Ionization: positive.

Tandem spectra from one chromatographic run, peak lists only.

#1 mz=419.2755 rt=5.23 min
M/Z | INTENSITY
--- | ---
81.0729 | 0.036
111.0779 | 0.035
129.0540 | 0.036
133.0714 | 0.036
135.1195 | 0.069
141.0407 | 0.052
144.0940 | 0.042
147.1185 | 0.046
161.1349 | 0.058
169.0881 | 0.035
181.1377 | 0.033
248.1048 | 0.054
249.1528 | 0.045
287.1313 | 0.035
291.1813 | 0.042
299.0873 | 0.040
331.1809 | 0.036
335.1760 | 0.041
371.2224 | 0.047
410.1907 | 0.035
417.2548 | 0.240
419.2753 | 1.000

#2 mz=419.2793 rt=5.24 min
M/Z | INTENSITY
--- | ---
136.0798 | 0.039
157.1241 | 0.039
162.0650 | 0.045
166.0051 | 0.033
183.0982 | 0.033
197.1799 | 0.033
207.1354 | 0.033
239.0940 | 0.039
251.1420 | 0.068
278.1413 | 0.047
303.2074 | 0.038
316.1932 | 0.063
320.1635 | 0.043
338.3037 | 0.054
343.2510 | 0.047
379.2021 | 0.033
411.2597 | 0.033
417.2275 | 0.097
417.2678 | 0.167
417.3795 | 0.036
417.7677 | 0.033
419.2750 | 1.000

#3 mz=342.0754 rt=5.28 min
M/Z | INTENSITY
--- | ---
94.0662 | 0.053
126.0984 | 0.102
127.0786 | 0.059
158.9478 | 0.069
158.9783 | 0.569
160.9731 | 0.281
169.0186 | 0.053
171.0966 | 0.096
173.9574 | 0.053
193.0237 | 0.077
204.9870 | 0.091
223.1144 | 0.067
233.1533 | 0.065
275.0347 | 0.061
299.2019 | 0.055
308.2638 | 0.053
325.2391 | 0.073
326.2827 | 0.051
331.6733 | 0.051
339.7241 | 0.055
340.2950 | 0.102
342.0742 | 1.000

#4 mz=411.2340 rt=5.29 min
M/Z | INTENSITY
--- | ---
111.0765 | 0.052
131.0791 | 0.093
171.0684 | 0.075
177.1267 | 0.057
201.1606 | 0.081
254.1054 | 0.054
255.1324 | 0.052
255.2132 | 0.079
257.0445 | 0.066
279.0890 | 0.050
279.2044 | 0.050
297.1659 | 0.066
319.1285 | 0.054
330.1695 | 0.061
331.1612 | 0.057
378.7252 | 0.052
393.2740 | 0.086
401.2054 | 0.054
406.1615 | 0.052
409.2212 | 0.070
409.2560 | 0.143
411.2378 | 1.000

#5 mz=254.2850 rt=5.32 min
M/Z | INTENSITY
--- | ---
95.0459 | 0.060
97.0616 | 0.090
107.0854 | 0.072
119.0851 | 0.075
121.1003 | 0.087
127.1108 | 0.084
135.0806 | 0.051
137.0562 | 0.084
147.1195 | 0.060
151.1101 | 0.063
173.1339 | 0.072
177.1262 | 0.072
177.1577 | 0.054
180.0927 | 0.060
218.1977 | 0.072
228.8374 | 0.111
235.1682 | 0.111
238.1553 | 0.117
244.1937 | 0.141
245.1814 | 0.078
247.0905 | 0.066
254.2853 | 1.000

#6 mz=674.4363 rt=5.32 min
M/Z | INTENSITY
--- | ---
89.0593 | 0.564
101.0566 | 0.184
115.0739 | 0.286
133.0870 | 1.000
134.0888 | 0.228
168.1089 | 0.180
177.1182 | 0.241
184.0749 | 0.190
187.0975 | 0.228
209.0981 | 0.197
219.1085 | 0.160
227.1272 | 0.201
317.2042 | 0.190
365.2227 | 0.163
477.2619 | 0.231
524.2947 | 0.221
525.2925 | 0.201
661.3777 | 0.180
671.3663 | 0.255
671.4256 | 0.663
672.3227 | 0.170
672.4050 | 0.347

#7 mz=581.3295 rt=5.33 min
M/Z | INTENSITY
--- | ---
89.0605 | 0.127
125.0944 | 0.073
131.0863 | 0.065
133.0831 | 0.151
173.1218 | 0.056
177.1156 | 0.052
191.1024 | 0.070
207.0538 | 0.062
265.1403 | 0.067
291.2026 | 0.056
333.2021 | 0.054
393.2260 | 0.084
409.2230 | 0.065
516.3310 | 0.069
548.4509 | 0.062
564.3743 | 0.061
565.3270 | 0.058
567.3099 | 0.054
578.3298 | 0.065
578.3720 | 0.104
579.3502 | 0.305
581.3303 | 1.000

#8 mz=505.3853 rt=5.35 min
M/Z | INTENSITY
--- | ---
99.0815 | 0.098
120.0945 | 0.050
165.0918 | 0.055
223.1698 | 0.053
225.0999 | 0.251
287.2028 | 0.053
350.3156 | 0.822
351.3188 | 0.207
352.3362 | 0.078
365.7109 | 0.050
378.1892 | 0.067
383.2102 | 0.058
400.2312 | 0.056
444.2193 | 0.067
471.3502 | 0.050
485.3256 | 0.070
487.3387 | 0.061
503.2598 | 0.207
503.3001 | 0.373
503.3382 | 0.331
503.3938 | 0.052
505.3896 | 1.000

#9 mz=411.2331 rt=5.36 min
M/Z | INTENSITY
--- | ---
111.0769 | 0.050
115.0780 | 0.056
133.0595 | 0.043
147.1142 | 0.045
151.0746 | 0.042
184.0005 | 0.040
208.2123 | 0.042
211.1671 | 0.083
217.1752 | 0.051
230.0991 | 0.045
251.1860 | 0.040
275.1767 | 0.047
376.2736 | 0.042
392.3298 | 0.069
394.2734 | 0.056
394.3332 | 0.066
397.3145 | 0.059
399.0154 | 0.051
409.2248 | 0.043
409.2658 | 0.111
409.3309 | 0.045
411.2356 | 1.000

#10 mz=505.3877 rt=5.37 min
M/Z | INTENSITY
--- | ---
123.1167 | 0.046
133.0843 | 0.053
143.1080 | 0.046
147.0793 | 0.056
147.1142 | 0.056
165.0863 | 0.064
166.0995 | 0.066
184.0734 | 0.053
205.1203 | 0.043
225.1003 | 0.188
317.1711 | 0.051
350.3167 | 0.738
351.3196 | 0.129
438.2762 | 0.044
453.3242 | 0.060
457.3318 | 0.043
485.3551 | 0.061
502.2657 | 0.049
502.3253 | 0.059
503.3115 | 0.271
503.3328 | 0.296
505.3847 | 1.000

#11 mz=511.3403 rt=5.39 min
M/Z | INTENSITY
--- | ---
121.1023 | 0.044
133.1240 | 0.036
143.1033 | 0.043
178.1060 | 0.039
181.1339 | 0.043
193.1116 | 0.034
193.1576 | 0.034
211.1375 | 0.032
224.0963 | 0.049
225.1629 | 0.033
275.2031 | 0.032
315.1632 | 0.033
395.1882 | 0.041
404.2815 | 0.031
472.8166 | 0.033
485.2815 | 0.033
498.2936 | 0.041
508.3488 | 0.052
509.2316 | 0.033
509.2911 | 0.082
509.3538 | 0.065
511.3388 | 1.000

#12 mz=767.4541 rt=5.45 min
M/Z | INTENSITY
--- | ---
105.0524 | 0.081
115.0763 | 0.098
133.0841 | 0.093
143.0739 | 0.081
177.1168 | 0.172
191.1032 | 0.079
191.1268 | 0.147
221.1340 | 0.083
263.1534 | 0.089
368.2391 | 0.089
383.2080 | 0.127
435.2770 | 0.098
437.2180 | 0.129
481.2782 | 0.083
511.3390 | 0.342
617.9315 | 0.087
749.4072 | 0.083
757.4649 | 0.085
764.8406 | 0.083
765.3773 | 0.191
765.4362 | 0.295
767.4568 | 1.000

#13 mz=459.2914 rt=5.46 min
M/Z | INTENSITY
--- | ---
123.0799 | 0.060
137.0994 | 0.067
141.0876 | 0.056
161.0979 | 0.087
181.0887 | 0.062
183.1078 | 0.058
185.1416 | 0.067
199.0958 | 0.067
199.1627 | 0.064
202.1680 | 0.058
215.1441 | 0.067
227.1132 | 0.067
255.1552 | 0.100
317.2400 | 0.058
335.2304 | 0.081
393.2566 | 0.060
400.2339 | 0.067
439.2999 | 0.062
442.3041 | 0.081
457.2651 | 0.100
457.3166 | 0.218
459.2920 | 1.000

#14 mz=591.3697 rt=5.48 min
M/Z | INTENSITY
--- | ---
89.0594 | 0.048
140.0921 | 0.053
142.0858 | 0.049
165.0862 | 0.047
217.1225 | 0.063
241.1388 | 0.052
275.1319 | 0.056
335.2311 | 0.063
395.2353 | 0.058
400.2467 | 0.072
401.2428 | 0.136
403.2521 | 0.048
416.2397 | 0.087
553.3362 | 0.073
557.3854 | 0.061
571.3137 | 0.056
575.3519 | 0.053
588.3323 | 0.070
588.3826 | 0.056
589.3401 | 0.242
589.4042 | 0.197
591.3710 | 1.000

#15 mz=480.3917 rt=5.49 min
M/Z | INTENSITY
--- | ---
121.1003 | 0.047
131.0763 | 0.037
165.0583 | 0.050
199.1691 | 0.148
200.0814 | 0.038
200.1006 | 0.063
201.1182 | 0.064
240.2827 | 0.050
263.1594 | 0.047
281.2963 | 0.070
282.3044 | 0.048
350.3174 | 0.497
351.3257 | 0.249
405.1560 | 0.046
423.1729 | 0.043
431.2436 | 0.038
461.3337 | 0.057
477.3404 | 0.045
478.2951 | 0.145
478.3716 | 0.083
478.4037 | 0.156
480.3936 | 1.000

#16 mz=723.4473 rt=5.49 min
M/Z | INTENSITY
--- | ---
87.0429 | 0.055
89.0606 | 0.085
147.1003 | 0.052
153.0830 | 0.039
153.1013 | 0.041
173.1208 | 0.057
177.1070 | 0.044
183.1015 | 0.043
227.1279 | 0.040
229.1359 | 0.050
261.1125 | 0.044
301.1023 | 0.064
319.1331 | 0.052
350.7370 | 0.043
478.2859 | 0.057
562.3469 | 0.040
719.4916 | 0.061
720.3591 | 0.062
720.4399 | 0.053
721.3569 | 0.085
721.4211 | 0.155
723.4503 | 1.000

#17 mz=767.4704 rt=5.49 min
M/Z | INTENSITY
--- | ---
89.0562 | 0.062
124.0783 | 0.048
133.0879 | 0.057
134.0905 | 0.056
173.0973 | 0.052
173.1168 | 0.064
177.1055 | 0.062
191.1280 | 0.053
195.1258 | 0.059
231.1332 | 0.075
234.1078 | 0.048
391.2397 | 0.048
397.2232 | 0.058
415.2527 | 0.052
583.3082 | 0.066
730.4187 | 0.054
763.5262 | 0.058
764.3895 | 0.068
764.4329 | 0.075
765.3753 | 0.063
765.4352 | 0.208
767.4702 | 1.000

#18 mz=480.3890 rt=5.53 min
M/Z | INTENSITY
--- | ---
113.0830 | 0.057
115.0764 | 0.049
125.1014 | 0.054
141.1022 | 0.047
188.0985 | 0.055
193.1247 | 0.047
200.1036 | 0.225
205.1220 | 0.049
217.0755 | 0.049
226.9660 | 0.045
236.1317 | 0.049
240.2673 | 0.150
281.3005 | 0.051
282.2897 | 0.059
312.1888 | 0.057
328.2277 | 0.049
350.3179 | 0.555
350.3586 | 0.048
445.2560 | 0.051
477.2938 | 0.055
478.4101 | 0.331
480.3901 | 1.000

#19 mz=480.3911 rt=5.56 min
M/Z | INTENSITY
--- | ---
93.0638 | 0.041
127.1012 | 0.047
157.0838 | 0.041
161.0911 | 0.041
200.1009 | 0.127
207.1327 | 0.050
225.1625 | 0.063
228.2029 | 0.053
240.2725 | 0.078
258.2568 | 0.045
281.2950 | 0.106
282.2756 | 0.078
338.7252 | 0.049
348.2991 | 0.047
350.3145 | 0.716
351.3194 | 0.129
465.3759 | 0.071
477.3218 | 0.119
478.2890 | 0.134
478.3449 | 0.047
478.4085 | 0.187
480.3925 | 1.000

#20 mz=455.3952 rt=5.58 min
M/Z | INTENSITY
--- | ---
123.1132 | 0.095
135.1163 | 0.155
157.0979 | 0.155
161.0969 | 0.088
172.9506 | 0.104
173.1307 | 0.199
174.1172 | 0.227
267.1816 | 0.123
282.2844 | 0.224
286.1553 | 0.101
295.0545 | 0.104
301.2280 | 0.095
326.3251 | 0.186
382.1308 | 0.091
394.3348 | 0.101
437.3480 | 0.252
438.3682 | 0.101
452.3678 | 0.110
453.2717 | 0.091
453.3287 | 0.120
453.3752 | 0.132
455.3937 | 1.000

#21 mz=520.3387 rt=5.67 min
M/Z | INTENSITY
--- | ---
101.0563 | 0.076
143.1075 | 0.072
147.0864 | 0.064
165.1257 | 0.072
184.0738 | 1.000
185.0767 | 0.093
190.1095 | 0.068
237.1125 | 0.078
287.1992 | 0.078
293.1018 | 0.072
402.1530 | 0.089
461.2788 | 0.070
463.3165 | 0.078
505.3392 | 0.109
506.3728 | 0.070
516.9649 | 0.066
517.2866 | 0.198
517.3150 | 0.198
517.3781 | 0.291
518.3123 | 0.214
518.3444 | 0.126
520.3328 | 0.792

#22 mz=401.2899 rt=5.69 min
M/Z | INTENSITY
--- | ---
79.0544 | 0.033
93.0670 | 0.020
107.0498 | 0.020
107.0843 | 0.023
109.1035 | 0.024
120.0645 | 0.024
163.1102 | 0.034
205.1087 | 0.035
206.1198 | 0.032
207.1780 | 0.022
247.1629 | 0.023
275.0807 | 0.025
282.2786 | 0.341
283.2817 | 0.073
335.2485 | 0.034
368.2782 | 0.023
368.6963 | 0.025
387.1687 | 0.021
399.2592 | 0.031
399.3104 | 0.135
399.3618 | 0.027
401.2888 | 1.000

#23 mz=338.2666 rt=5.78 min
M/Z | INTENSITY
--- | ---
85.0999 | 0.080
91.0517 | 0.113
95.0877 | 0.273
109.1050 | 0.143
141.0914 | 0.101
165.1253 | 0.092
179.0692 | 0.134
191.1774 | 0.092
207.2024 | 0.088
225.1614 | 0.101
233.0683 | 0.101
252.1332 | 0.193
277.1179 | 0.143
293.1992 | 0.109
295.1523 | 0.097
299.2014 | 0.097
301.2122 | 0.109
311.1616 | 0.118
321.2596 | 0.101
321.2943 | 0.097
323.1802 | 0.109
338.2694 | 1.000

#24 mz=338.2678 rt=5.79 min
M/Z | INTENSITY
--- | ---
103.0381 | 0.081
113.0692 | 0.057
123.1143 | 0.112
130.1006 | 0.081
139.0128 | 0.054
168.0765 | 0.061
173.1205 | 0.105
177.0204 | 0.095
180.1388 | 0.108
181.1209 | 0.061
211.0924 | 0.091
221.0788 | 0.112
239.1183 | 0.054
246.1282 | 0.054
263.1261 | 0.061
283.2709 | 0.084
308.1662 | 0.122
321.2751 | 0.125
338.2657 | 1.000

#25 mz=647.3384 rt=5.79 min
M/Z | INTENSITY
--- | ---
87.0449 | 0.132
109.1017 | 0.128
125.0954 | 0.201
133.0863 | 0.178
209.1476 | 0.132
223.1426 | 0.125
325.1874 | 0.145
379.2684 | 0.125
407.2553 | 0.128
421.2151 | 0.145
439.2676 | 0.141
467.2925 | 0.132
628.3582 | 0.164
629.4139 | 0.138
643.9004 | 0.293
644.0095 | 0.332
644.4109 | 0.141
644.8578 | 0.138
645.3270 | 0.151
645.4130 | 0.329
645.4787 | 0.214
647.3446 | 1.000

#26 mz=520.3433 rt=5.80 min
M/Z | INTENSITY
--- | ---
86.0946 | 0.068
98.1036 | 0.040
104.1059 | 0.347
124.9998 | 0.061
155.1119 | 0.056
177.0996 | 0.039
184.0408 | 0.040
184.0730 | 0.792
185.0779 | 0.051
191.1476 | 0.040
210.1210 | 0.045
231.1252 | 0.046
255.1197 | 0.041
317.2085 | 0.070
363.2547 | 0.051
474.1827 | 0.058
500.4207 | 0.042
502.3283 | 0.120
517.3094 | 0.077
517.3575 | 0.135
518.3305 | 0.142
520.3355 | 1.000

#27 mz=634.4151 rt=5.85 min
M/Z | INTENSITY
--- | ---
89.0584 | 0.091
117.0899 | 0.087
133.0828 | 0.089
142.0832 | 0.240
143.1133 | 0.072
154.0840 | 0.491
155.0910 | 0.144
188.0970 | 0.072
210.1124 | 0.077
221.1393 | 0.087
254.1310 | 0.156
424.3433 | 0.144
454.3540 | 1.000
455.2897 | 0.081
455.3593 | 0.503
472.3599 | 0.344
473.3654 | 0.096
485.2690 | 0.077
616.4181 | 0.101
631.4035 | 0.271
631.8911 | 0.081
632.4296 | 0.166

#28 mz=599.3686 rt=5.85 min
M/Z | INTENSITY
--- | ---
89.0591 | 0.149
151.1659 | 0.121
163.1103 | 0.180
191.1278 | 0.180
196.8586 | 0.156
199.1242 | 0.159
227.1294 | 0.118
232.1336 | 0.111
243.1550 | 0.118
254.1486 | 0.173
265.1529 | 0.138
287.1321 | 0.128
293.2169 | 0.211
347.1757 | 0.149
441.2586 | 0.131
453.2789 | 0.131
591.3760 | 0.114
596.3326 | 0.194
596.4016 | 0.149
597.3219 | 0.235
597.3922 | 0.304
599.3665 | 1.000

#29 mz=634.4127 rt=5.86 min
M/Z | INTENSITY
--- | ---
133.0732 | 0.070
142.0862 | 0.171
144.0777 | 0.069
154.0858 | 0.298
155.0866 | 0.140
167.1848 | 0.086
177.1077 | 0.104
209.1174 | 0.069
247.1232 | 0.069
266.1838 | 0.061
418.2448 | 0.081
424.3462 | 0.132
454.3519 | 1.000
455.3568 | 0.411
456.3508 | 0.083
472.3680 | 0.348
599.3517 | 0.064
616.4185 | 0.102
631.3766 | 0.250
631.4088 | 0.244
632.3450 | 0.070
632.4203 | 0.222

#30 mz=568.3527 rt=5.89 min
M/Z | INTENSITY
--- | ---
89.0576 | 0.057
90.0619 | 0.042
123.0432 | 0.037
133.0847 | 0.089
151.1114 | 0.035
177.1131 | 0.106
221.1371 | 0.036
225.0985 | 0.059
232.1313 | 0.055
233.1652 | 0.037
282.2826 | 0.054
307.2648 | 0.328
308.2700 | 0.043
311.1432 | 0.045
523.3950 | 0.084
548.3565 | 0.049
565.3010 | 0.127
565.3367 | 0.113
565.8512 | 0.077
566.3076 | 0.061
566.3973 | 0.092
568.3518 | 1.000

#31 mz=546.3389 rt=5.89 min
M/Z | INTENSITY
--- | ---
89.0624 | 0.100
133.0873 | 0.245
141.0855 | 0.068
147.1175 | 0.045
165.1259 | 0.077
177.1123 | 0.063
220.1747 | 0.080
221.1378 | 0.077
227.1304 | 0.081
307.2617 | 0.195
308.2649 | 0.063
345.2031 | 0.063
349.1868 | 0.048
387.2133 | 0.051
525.2930 | 0.050
527.3455 | 0.050
543.3193 | 0.124
543.3639 | 0.077
543.8351 | 0.123
544.3308 | 0.118
544.3703 | 0.066
546.3403 | 1.000

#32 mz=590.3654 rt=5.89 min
M/Z | INTENSITY
--- | ---
113.0752 | 0.047
125.0940 | 0.078
133.0849 | 0.053
133.0992 | 0.049
177.1148 | 0.047
215.0564 | 0.042
221.1480 | 0.045
222.1401 | 0.045
232.1292 | 0.054
263.2370 | 0.049
305.2065 | 0.049
306.2292 | 0.045
307.2690 | 0.179
308.2705 | 0.078
317.2057 | 0.066
373.2107 | 0.043
375.2168 | 0.051
587.3067 | 0.060
587.3856 | 0.143
587.8641 | 0.093
588.4022 | 0.172
590.3658 | 1.000

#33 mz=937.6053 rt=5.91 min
M/Z | INTENSITY
--- | ---
87.0448 | 0.007
217.0733 | 0.008
307.2655 | 0.018
308.2646 | 0.013
325.3316 | 0.022
365.2177 | 0.007
395.2258 | 0.011
461.2479 | 0.010
488.2379 | 0.007
599.1160 | 0.007
725.4039 | 0.009
767.4380 | 0.008
823.4999 | 0.031
824.5092 | 0.010
891.9124 | 0.009
907.9523 | 0.008
933.5610 | 0.014
933.6580 | 0.026
934.5574 | 0.007
934.6679 | 0.015
935.5526 | 0.017
937.6073 | 1.000

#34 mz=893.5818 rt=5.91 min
M/Z | INTENSITY
--- | ---
165.1121 | 0.007
177.1119 | 0.010
282.2769 | 0.013
307.2640 | 0.014
325.3228 | 0.052
326.3257 | 0.009
360.1289 | 0.008
391.2021 | 0.009
393.3091 | 0.010
407.2489 | 0.009
533.7469 | 0.007
595.3251 | 0.016
634.7836 | 0.008
667.3486 | 0.008
779.4877 | 0.016
780.4847 | 0.012
795.5506 | 0.008
889.6336 | 0.010
890.5507 | 0.015
890.6109 | 0.010
891.4777 | 0.016
893.5801 | 1.000

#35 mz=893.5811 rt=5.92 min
M/Z | INTENSITY
--- | ---
133.0909 | 0.010
237.1373 | 0.006
268.1720 | 0.005
307.2573 | 0.009
308.2668 | 0.008
325.3197 | 0.034
326.3154 | 0.010
437.2245 | 0.007
465.3185 | 0.006
595.3229 | 0.006
595.4296 | 0.007
779.4801 | 0.012
889.4167 | 0.006
889.5063 | 0.006
889.5417 | 0.008
889.6170 | 0.029
890.4701 | 0.009
890.5319 | 0.013
890.6397 | 0.016
891.5760 | 0.008
891.6259 | 0.008
893.5807 | 1.000

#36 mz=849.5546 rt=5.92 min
M/Z | INTENSITY
--- | ---
159.1204 | 0.008
184.0729 | 0.017
199.0953 | 0.007
307.2462 | 0.011
308.2715 | 0.013
325.3206 | 0.049
326.3230 | 0.014
437.2947 | 0.007
440.2850 | 0.009
469.3023 | 0.007
481.2966 | 0.008
551.3064 | 0.012
735.4526 | 0.046
845.5056 | 0.009
845.5594 | 0.009
845.6037 | 0.013
846.4763 | 0.013
846.5150 | 0.010
846.5922 | 0.009
847.4341 | 0.008
847.5065 | 0.013
849.5560 | 1.000

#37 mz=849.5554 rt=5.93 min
M/Z | INTENSITY
--- | ---
184.0753 | 0.010
227.1222 | 0.008
245.1441 | 0.008
307.2628 | 0.017
325.3210 | 0.031
326.3264 | 0.019
507.2749 | 0.006
551.2912 | 0.009
551.3233 | 0.011
666.4078 | 0.010
735.4522 | 0.024
736.4509 | 0.006
830.5496 | 0.007
845.4529 | 0.006
845.5249 | 0.011
845.6010 | 0.026
846.5135 | 0.008
846.6000 | 0.015
847.4376 | 0.007
847.5020 | 0.012
847.5490 | 0.008
849.5533 | 1.000

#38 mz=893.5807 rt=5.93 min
M/Z | INTENSITY
--- | ---
205.0931 | 0.008
307.2630 | 0.010
308.2647 | 0.019
325.3192 | 0.030
326.3277 | 0.009
327.3510 | 0.006
334.1017 | 0.006
385.1813 | 0.008
469.2672 | 0.010
500.3529 | 0.007
595.3266 | 0.015
667.3504 | 0.007
681.3632 | 0.007
779.4784 | 0.021
780.4758 | 0.011
889.5984 | 0.007
889.6541 | 0.007
890.5193 | 0.008
890.6387 | 0.007
891.4615 | 0.008
891.5847 | 0.015
893.5801 | 1.000

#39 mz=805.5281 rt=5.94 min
M/Z | INTENSITY
--- | ---
209.1648 | 0.009
251.1239 | 0.009
308.2683 | 0.018
325.3252 | 0.063
336.1846 | 0.013
385.1843 | 0.009
397.1788 | 0.009
428.3535 | 0.009
433.1965 | 0.012
507.3032 | 0.011
623.0239 | 0.009
691.4215 | 0.033
692.4290 | 0.010
717.5729 | 0.009
755.3850 | 0.013
801.5734 | 0.034
802.4262 | 0.012
802.5776 | 0.013
803.4332 | 0.015
803.4873 | 0.019
803.5536 | 0.011
805.5280 | 1.000

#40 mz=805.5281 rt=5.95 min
M/Z | INTENSITY
--- | ---
277.0165 | 0.008
308.2621 | 0.019
314.1370 | 0.008
325.3226 | 0.055
326.3265 | 0.011
425.3381 | 0.010
433.1917 | 0.015
451.2125 | 0.010
455.2236 | 0.009
493.3330 | 0.010
639.3719 | 0.008
691.4277 | 0.019
755.3951 | 0.011
801.4973 | 0.013
801.5895 | 0.024
802.0185 | 0.010
802.5046 | 0.017
802.5848 | 0.016
803.4179 | 0.012
803.5019 | 0.021
803.5899 | 0.009
805.5277 | 1.000

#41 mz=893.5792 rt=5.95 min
M/Z | INTENSITY
--- | ---
89.0605 | 0.013
184.0728 | 0.009
266.1800 | 0.013
307.2544 | 0.021
308.2689 | 0.014
325.3177 | 0.066
385.1786 | 0.011
389.3081 | 0.010
393.3216 | 0.009
426.2561 | 0.010
442.7752 | 0.011
499.2722 | 0.011
595.3300 | 0.017
608.3363 | 0.011
779.4861 | 0.018
884.3554 | 0.011
887.5087 | 0.009
889.6264 | 0.019
890.5156 | 0.011
890.6313 | 0.018
891.4900 | 0.012
893.5814 | 1.000

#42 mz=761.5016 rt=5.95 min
M/Z | INTENSITY
--- | ---
173.0970 | 0.014
211.1179 | 0.014
237.0137 | 0.017
294.2077 | 0.014
308.2602 | 0.017
325.3215 | 0.032
385.2976 | 0.015
433.1930 | 0.015
463.2537 | 0.035
471.3040 | 0.015
592.3429 | 0.017
642.8943 | 0.014
647.4025 | 0.026
740.4927 | 0.018
746.4576 | 0.015
757.4278 | 0.021
757.5068 | 0.014
757.5670 | 0.015
759.4109 | 0.031
759.4560 | 0.035
759.5189 | 0.026
761.5029 | 1.000

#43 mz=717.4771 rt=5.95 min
M/Z | INTENSITY
--- | ---
199.1232 | 0.028
221.1409 | 0.020
279.2662 | 0.020
307.2675 | 0.023
319.1894 | 0.037
325.3204 | 0.042
326.3267 | 0.025
370.2041 | 0.019
401.2525 | 0.022
415.1887 | 0.019
420.1909 | 0.019
422.2957 | 0.022
463.2709 | 0.025
561.3358 | 0.022
603.3792 | 0.020
677.4022 | 0.019
691.3841 | 0.031
699.4547 | 0.019
714.4931 | 0.021
715.4202 | 0.053
715.4761 | 0.025
717.4749 | 1.000

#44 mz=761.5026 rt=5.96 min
M/Z | INTENSITY
--- | ---
89.0587 | 0.014
133.0914 | 0.012
188.1043 | 0.012
209.1518 | 0.013
255.1576 | 0.014
298.2375 | 0.014
325.3242 | 0.053
349.2213 | 0.012
382.2133 | 0.013
433.1904 | 0.015
437.2524 | 0.014
578.3619 | 0.014
647.3922 | 0.024
701.4086 | 0.011
709.8731 | 0.012
743.4408 | 0.013
757.4594 | 0.019
757.5439 | 0.013
758.4338 | 0.026
758.9553 | 0.021
759.4365 | 0.046
761.4991 | 1.000

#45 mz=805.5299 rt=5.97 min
M/Z | INTENSITY
--- | ---
126.0594 | 0.017
297.1893 | 0.018
307.1980 | 0.026
325.3214 | 0.116
326.3194 | 0.019
327.2097 | 0.016
380.1526 | 0.017
433.1909 | 0.021
461.2711 | 0.022
507.2771 | 0.018
622.3851 | 0.022
622.8927 | 0.018
691.4181 | 0.026
755.3889 | 0.018
801.4433 | 0.018
801.4892 | 0.024
801.9899 | 0.019
802.4905 | 0.024
802.5682 | 0.019
803.4482 | 0.058
804.0255 | 0.016
805.5281 | 1.000

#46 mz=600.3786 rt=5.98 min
M/Z | INTENSITY
--- | ---
85.1036 | 0.024
89.0585 | 0.075
133.0850 | 0.126
134.0907 | 0.021
177.1114 | 0.078
188.1048 | 0.034
199.1258 | 0.077
210.1165 | 0.027
221.1386 | 0.087
243.1526 | 0.032
271.1349 | 0.020
271.1679 | 0.021
316.7321 | 0.042
320.1805 | 0.024
323.2321 | 0.020
527.3057 | 0.024
579.3387 | 0.021
597.3655 | 0.077
597.8945 | 0.087
598.3783 | 0.079
598.7054 | 0.072
600.3787 | 1.000

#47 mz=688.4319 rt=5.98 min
M/Z | INTENSITY
--- | ---
89.0588 | 0.048
102.0667 | 0.039
133.0845 | 0.083
161.1177 | 0.030
184.0725 | 0.030
199.1262 | 0.053
221.1397 | 0.041
325.3179 | 0.052
452.2827 | 0.031
465.7081 | 0.033
507.2769 | 0.030
510.3163 | 0.034
655.4207 | 0.041
672.4288 | 0.030
677.9331 | 0.056
678.4452 | 0.031
684.9727 | 0.038
685.4319 | 0.078
685.9422 | 0.170
686.4547 | 0.089
686.5073 | 0.043
688.4321 | 1.000

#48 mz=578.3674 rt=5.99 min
M/Z | INTENSITY
--- | ---
85.0997 | 0.027
89.0593 | 0.141
107.0717 | 0.026
111.1148 | 0.026
113.0681 | 0.024
118.0944 | 0.022
133.0871 | 0.146
177.1089 | 0.078
188.1019 | 0.026
199.1271 | 0.058
221.1349 | 0.057
232.1320 | 0.030
243.1580 | 0.033
254.1416 | 0.038
486.3398 | 0.024
567.3718 | 0.045
567.8849 | 0.028
575.3589 | 0.096
575.8561 | 0.063
576.3284 | 0.027
576.3929 | 0.081
578.3635 | 1.000

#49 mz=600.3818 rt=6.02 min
M/Z | INTENSITY
--- | ---
80.0533 | 0.019
85.0997 | 0.018
89.0592 | 0.063
133.0846 | 0.072
144.0872 | 0.017
177.1116 | 0.090
188.1059 | 0.019
199.1263 | 0.028
219.1214 | 0.026
221.1433 | 0.050
265.1697 | 0.026
294.2084 | 0.020
567.3729 | 0.020
589.3873 | 0.039
597.3640 | 0.044
597.4173 | 0.031
597.8044 | 0.018
597.8969 | 0.067
598.3981 | 0.079
598.4745 | 0.018
598.6796 | 0.019
600.3751 | 1.000

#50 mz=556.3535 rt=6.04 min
M/Z | INTENSITY
--- | ---
80.0535 | 0.024
89.0593 | 0.079
111.0780 | 0.026
124.0794 | 0.019
133.0844 | 0.106
175.0919 | 0.021
177.1122 | 0.090
178.1157 | 0.032
199.1300 | 0.024
221.1377 | 0.049
227.1990 | 0.037
243.1493 | 0.019
360.7588 | 0.020
537.3953 | 0.020
545.3611 | 0.029
553.3475 | 0.057
553.8322 | 0.035
553.8827 | 0.033
554.3486 | 0.029
554.3837 | 0.046
554.6667 | 0.047
556.3511 | 1.000

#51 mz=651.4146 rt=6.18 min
M/Z | INTENSITY
--- | ---
89.0588 | 0.029
131.0704 | 0.022
133.0854 | 0.066
134.0869 | 0.019
166.0931 | 0.018
177.1110 | 0.102
184.0721 | 0.023
188.1037 | 0.026
199.1266 | 0.023
221.1442 | 0.025
265.1682 | 0.016
276.1535 | 0.015
375.1944 | 0.017
424.2894 | 0.016
529.3153 | 0.015
640.4089 | 0.018
641.4514 | 0.015
648.3964 | 0.041
648.9321 | 0.076
649.4468 | 0.466
649.5247 | 0.018
651.4099 | 1.000

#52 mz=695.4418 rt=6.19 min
M/Z | INTENSITY
--- | ---
85.0993 | 0.024
89.0576 | 0.048
111.1159 | 0.012
117.0915 | 0.016
131.0689 | 0.021
133.0858 | 0.079
146.0952 | 0.015
166.0897 | 0.016
177.1123 | 0.074
221.1361 | 0.026
243.1501 | 0.028
265.1666 | 0.025
362.2185 | 0.013
684.4410 | 0.020
684.9443 | 0.018
692.4290 | 0.054
692.9541 | 0.156
693.4713 | 0.404
695.4364 | 1.000

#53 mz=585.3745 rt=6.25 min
M/Z | INTENSITY
--- | ---
85.1002 | 0.019
87.0446 | 0.012
89.0586 | 0.076
113.1313 | 0.016
117.0902 | 0.012
127.1461 | 0.012
133.0847 | 0.084
146.0942 | 0.011
155.0983 | 0.032
177.1119 | 0.109
178.1135 | 0.014
199.1260 | 0.029
221.1401 | 0.040
243.1495 | 0.012
265.1624 | 0.014
483.2717 | 0.012
574.3745 | 0.032
574.8798 | 0.022
582.3624 | 0.070
582.8918 | 0.099
583.3920 | 0.055
585.3719 | 1.000

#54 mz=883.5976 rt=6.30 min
M/Z | INTENSITY
--- | ---
371.3285 | 0.005
393.3131 | 0.009
538.3334 | 0.007
862.6180 | 0.005
879.6389 | 0.015
880.6458 | 0.009
881.5815 | 0.035
883.5967 | 1.000

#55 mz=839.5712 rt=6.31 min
M/Z | INTENSITY
--- | ---
177.1114 | 0.005
184.0747 | 0.009
835.6070 | 0.019
836.6169 | 0.009
837.5518 | 0.033
839.5714 | 1.000

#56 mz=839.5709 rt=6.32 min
M/Z | INTENSITY
--- | ---
835.6210 | 0.006
836.6135 | 0.008
837.5556 | 0.022
839.5709 | 1.000

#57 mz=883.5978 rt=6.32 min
M/Z | INTENSITY
--- | ---
133.0855 | 0.005
407.3192 | 0.006
879.6337 | 0.020
880.6531 | 0.009
881.5774 | 0.010
883.5969 | 1.000

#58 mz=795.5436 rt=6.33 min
M/Z | INTENSITY
--- | ---
407.3226 | 0.012
791.5920 | 0.020
792.5947 | 0.010
793.5239 | 0.037
795.5438 | 1.000

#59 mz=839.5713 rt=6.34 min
M/Z | INTENSITY
--- | ---
89.0604 | 0.006
835.6147 | 0.011
836.6222 | 0.008
837.5512 | 0.015
839.5706 | 1.000

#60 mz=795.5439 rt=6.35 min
M/Z | INTENSITY
--- | ---
407.3243 | 0.012
791.5908 | 0.010
792.5934 | 0.009
793.4798 | 0.006
793.5280 | 0.018
795.5447 | 1.000

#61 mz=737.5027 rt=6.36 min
M/Z | INTENSITY
--- | ---
734.5587 | 0.006
737.5021 | 1.000

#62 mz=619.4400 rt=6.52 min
M/Z | INTENSITY
--- | ---
540.0073 | 0.006
619.4396 | 1.000

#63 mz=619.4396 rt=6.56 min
M/Z | INTENSITY
--- | ---
540.0061 | 0.011
619.4394 | 1.000
